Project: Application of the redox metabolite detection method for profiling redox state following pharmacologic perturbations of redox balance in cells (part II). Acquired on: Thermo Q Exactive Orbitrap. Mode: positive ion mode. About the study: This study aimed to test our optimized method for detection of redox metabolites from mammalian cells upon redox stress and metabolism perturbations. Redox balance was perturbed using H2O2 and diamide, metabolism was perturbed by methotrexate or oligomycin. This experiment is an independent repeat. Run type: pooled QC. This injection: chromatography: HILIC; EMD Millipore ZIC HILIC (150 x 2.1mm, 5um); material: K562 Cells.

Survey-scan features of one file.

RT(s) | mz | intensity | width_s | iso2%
387 | 120.065 | 4.2e5 | 13 | -
387 | 392.057 | 4.2e5 | 9 | -
387 | 168.011 | 4.2e5 | 11 | -
387 | 253.129 | 4.1e5 | 11 | -
387 | 244.092 | 3.5e5 | 13 | -
387 | 375.030 | 3.4e5 | 9 | -
387 | 418.960 | 3.4e5 | 9 | -
387 | 112.050 | 3.2e5 | 15 | -
387 | 346.110 | 3.1e5 | 9 | -
387 | 203.102 | 3.0e5 | 15 | -
387 | 196.097 | 2.6e5 | 9 | -
387 | 174.076 | 2.5e5 | 9 | -
387 | 146.081 | 2.4e5 | 6 | -
387 | 806.939 | 1.8e5 | 13 | -
387 | 201.087 | 1.6e5 | 17 | -
387 | 266.088 | 1.5e5 | 11 | -
387 | 86.060 | 1.3e5 | 39 | -
387 | 327.165 | 1.3e5 | 9 | -
387 | 201.123 | 1.3e5 | 13 | -
387 | 322.088 | 1.3e5 | 9 | -
387 | 391.283 | 1.2e5 | 74 | -
387 | 341.181 | 1.2e5 | 11 | -
387 | 90.055 | 1.1e5 | 15 | -
387 | 129.066 | 9.8e4 | 9 | -
387 | 203.183 | 9.4e4 | 67 | -
387 | 323.015 | 8.0e4 | 15 | -
387 | 445.977 | 7.9e4 | 19 | -
387 | 98.984 | 7.2e4 | 11 | -
389 | 190.107 | 8.4e5 | 43 | -
389 | 776.965 | 7.7e5 | 11 | -
389 | 159.076 | 4.3e5 | 13 | -
389 | 172.060 | 2.9e5 | 13 | -
389 | 176.037 | 2.4e5 | 9 | -
389 | 143.081 | 2.3e5 | 13 | -
389 | 367.197 | 2.2e5 | 13 | -
389 | 237.086 | 1.9e5 | 9 | -
389 | 268.090 | 1.9e5 | 9 | -
389 | 144.065 | 1.8e5 | 17 | -
389 | 391.026 | 1.5e5 | 11 | -
389 | 251.069 | 1.5e5 | 9 | -
389 | 161.092 | 1.3e5 | 15 | -
389 | 285.082 | 1.1e5 | 9 | -
389 | 175.108 | 1.1e5 | 11 | -
389 | 284.160 | 9.2e4 | 30 | -
389 | 147.076 | 6.5e4 | 17 | -
389 | 400.243 | 6.1e4 | 26 | -
389 | 703.573 | 5.9e4 | 9 | -
391 | 119.016 | 5.7e5 | 11 | -
391 | 410.968 | 3.0e5 | 15 | -
391 | 224.112 | 1.2e5 | 17 | -
391 | 136.043 | 8.6e4 | 11 | -
391 | 128.070 | 6.9e4 | 52 | -
391 | 357.249 | 6.9e4 | 13 | -
391 | 142.086 | 5.6e4 | 22 | -
391 | 212.143 | 5.4e4 | 13 | -
393 | 106.050 | 3.5e5 | 11 | -
393 | 151.096 | 1.3e5 | 39 | -
393 | 88.039 | 5.0e4 | 9 | -
395 | 192.024 | 2.2e5 | 11 | -
395 | 121.039 | 1.7e5 | 13 | -
395 | 222.097 | 1.7e5 | 50 | -
395 | 250.139 | 1.7e5 | 11 | -
395 | 170.081 | 1.3e5 | 13 | -
395 | 258.108 | 1.2e5 | 11 | -
395 | 347.036 | 1.1e5 | 17 | -
395 | 337.030 | 9.6e4 | 39 | -
395 | 243.037 | 9.3e4 | 11 | -
395 | 153.091 | 7.8e4 | 17 | -
395 | 166.107 | 6.9e4 | 17 | -
395 | 436.341 | 6.9e4 | 24 | -
395 | 232.117 | 6.2e4 | 20 | -
395 | 151.112 | 6.0e4 | 20 | -
395 | 242.158 | 5.8e4 | 9 | -
395 | 261.242 | 4.8e4 | 24 | -
398 | 227.064 | 7.4e5 | 15 | -
398 | 139.123 | 1.8e5 | 82 | -
398 | 428.275 | 1.5e5 | 39 | -
398 | 188.091 | 9.2e4 | 17 | -
398 | 488.357 | 9.1e4 | 37 | -
398 | 560.469 | 8.0e4 | 37 | -
398 | 372.065 | 7.8e4 | 35 | -
398 | 300.201 | 7.5e4 | 37 | -
398 | 415.211 | 7.4e4 | 41 | -
398 | 460.269 | 6.3e4 | 26 | -
400 | 188.055 | 4.6e5 | 13 | -
400 | 90.091 | 3.1e5 | 17 | -
400 | 133.072 | 1.2e5 | 15 | -
400 | 346.054 | 1.2e5 | 13 | -
400 | 184.072 | 9.3e4 | 17 | -
400 | 172.133 | 9.1e4 | 37 | -
400 | 361.015 | 6.9e4 | 11 | -
400 | 160.060 | 6.3e4 | 15 | -
400 | 191.055 | 5.5e4 | 9 | -
400 | 156.987 | 4.9e4 | 9 | -
402 | 203.139 | 8.4e5 | 15 | -
402 | 243.060 | 4.9e5 | 17 | -
402 | 205.104 | 4.6e5 | 13 | -
402 | 145.072 | 2.2e5 | 13 | -
402 | 118.122 | 1.0e5 | 22 | -
402 | 74.024 | 9.3e4 | 13 | -
402 | 228.083 | 9.3e4 | 17 | -
402 | 153.060 | 9.1e4 | 15 | -
402 | 438.378 | 6.6e4 | 30 | -
402 | 142.122 | 6.0e4 | 15 | -
402 | 538.163 | 5.0e4 | 11 | -
402 | 364.136 | 4.9e4 | 20 | -
404 | 191.102 | 1.1e6 | 13 | -
404 | 267.058 | 6.6e5 | 20 | -
404 | 194.102 | 1.5e5 | 24 | -
404 | 217.068 | 1.5e5 | 20 | -
404 | 448.363 | 1.4e5 | 106 | -
404 | 162.112 | 1.3e5 | 17 | -
404 | 245.076 | 1.3e5 | 15 | -
404 | 383.399 | 1.3e5 | 26 | -
404 | 213.084 | 1.3e5 | 15 | -
404 | 198.123 | 1.1e5 | 17 | -
404 | 214.118 | 1.0e5 | 13 | -
404 | 285.199 | 9.2e4 | 39 | -
404 | 111.055 | 8.5e4 | 43 | -
404 | 152.128 | 7.7e4 | 59 | -
404 | 482.404 | 7.3e4 | 28 | -
404 | 214.126 | 7.0e4 | 33 | -
404 | 155.106 | 6.4e4 | 24 | -
404 | 212.084 | 5.6e4 | 17 | -
404 | 195.995 | 5.3e4 | 9 | -
404 | 192.138 | 5.2e4 | 26 | -
404 | 388.022 | 5.0e4 | 9 | -
406 | 165.066 | 9.5e5 | 13 | -
406 | 339.263 | 7.6e5 | 39 | -
406 | 261.144 | 7.4e5 | 17 | -
406 | 102.128 | 4.2e5 | 139 | -
406 | 144.982 | 3.4e5 | 111 | -
406 | 295.128 | 1.9e5 | 15 | -
406 | 209.076 | 1.0e5 | 39 | -
406 | 190.071 | 8.8e4 | 11 | -
406 | 190.012 | 8.6e4 | 17 | -
406 | 374.062 | 7.1e4 | 26 | -
406 | 272.112 | 7.0e4 | 35 | -
406 | 217.154 | 6.9e4 | 13 | -
406 | 147.091 | 6.7e4 | 22 | -
406 | 128.953 | 6.2e4 | 11 | -
406 | 211.169 | 5.3e4 | 24 | -
406 | 117.091 | 5.0e4 | 26 | -
406 | 283.032 | 4.7e4 | 9 | -
408 | 283.125 | 8.1e4 | 11 | -
408 | 129.102 | 7.9e4 | 13 | -
408 | 168.065 | 6.6e4 | 28 | -
408 | 344.227 | 6.1e4 | 24 | -
408 | 130.142 | 6.0e4 | 30 | -
411 | 130.086 | 1.1e6 | 15 | -
411 | 183.078 | 1.3e5 | 95 | -
411 | 238.180 | 6.9e4 | 28 | -
411 | 209.153 | 6.8e4 | 41 | -
411 | 250.188 | 5.6e4 | 28 | -
411 | 89.060 | 5.6e4 | 24 | -
411 | 167.107 | 5.4e4 | 26 | -
411 | 186.160 | 5.3e4 | 20 | -
411 | 156.029 | 5.1e4 | 9 | -
413 | 194.048 | 1.1e6 | 26 | -
413 | 187.107 | 9.2e5 | 22 | -
413 | 204.030 | 4.0e5 | 13 | -
413 | 216.030 | 3.7e5 | 20 | -
413 | 204.086 | 3.2e5 | 52 | -
413 | 288.202 | 1.9e5 | 28 | -
413 | 146.027 | 1.7e5 | 24 | -
413 | 122.096 | 1.5e5 | 46 | -
413 | 280.150 | 1.2e5 | 13 | -
413 | 358.233 | 1.1e5 | 35 | -
413 | 216.049 | 1.1e5 | 11 | -
413 | 733.555 | 1.0e5 | 20 | -
413 | 172.152 | 9.8e4 | 72 | -
413 | 126.055 | 9.0e4 | 50 | -
413 | 226.012 | 8.4e4 | 11 | -
413 | 235.092 | 7.9e4 | 13 | -
413 | 282.221 | 7.8e4 | 37 | -
413 | 74.060 | 7.3e4 | 43 | -
413 | 129.066 | 6.5e4 | 22 | -
413 | 169.133 | 6.5e4 | 39 | -
413 | 193.133 | 6.4e4 | 35 | -
413 | 225.196 | 5.5e4 | 24 | -
415 | 257.074 | 1.0e6 | 13 | -
415 | 356.217 | 4.7e5 | 13 | -
415 | 118.083 | 4.6e5 | 7 | -
415 | 273.048 | 3.0e5 | 15 | -
415 | 144.102 | 2.3e5 | 13 | -
415 | 309.129 | 2.1e5 | 13 | -
415 | 171.090 | 2.1e5 | 20 | -
415 | 352.171 | 1.6e5 | 11 | -
415 | 374.213 | 1.5e5 | 9 | -
415 | 186.076 | 1.5e5 | 52 | -
415 | 240.142 | 1.4e5 | 72 | -
415 | 283.117 | 1.1e5 | 9 | -
415 | 179.106 | 9.4e4 | 39 | -
415 | 118.119 | 9.3e4 | 11 | -
415 | 226.025 | 9.2e4 | 15 | -
415 | 620.435 | 8.0e4 | 65 | -
415 | 324.039 | 8.0e4 | 13 | -
415 | 706.535 | 7.7e4 | 20 | -
415 | 500.296 | 7.2e4 | 9 | -
415 | 664.461 | 7.1e4 | 50 | -
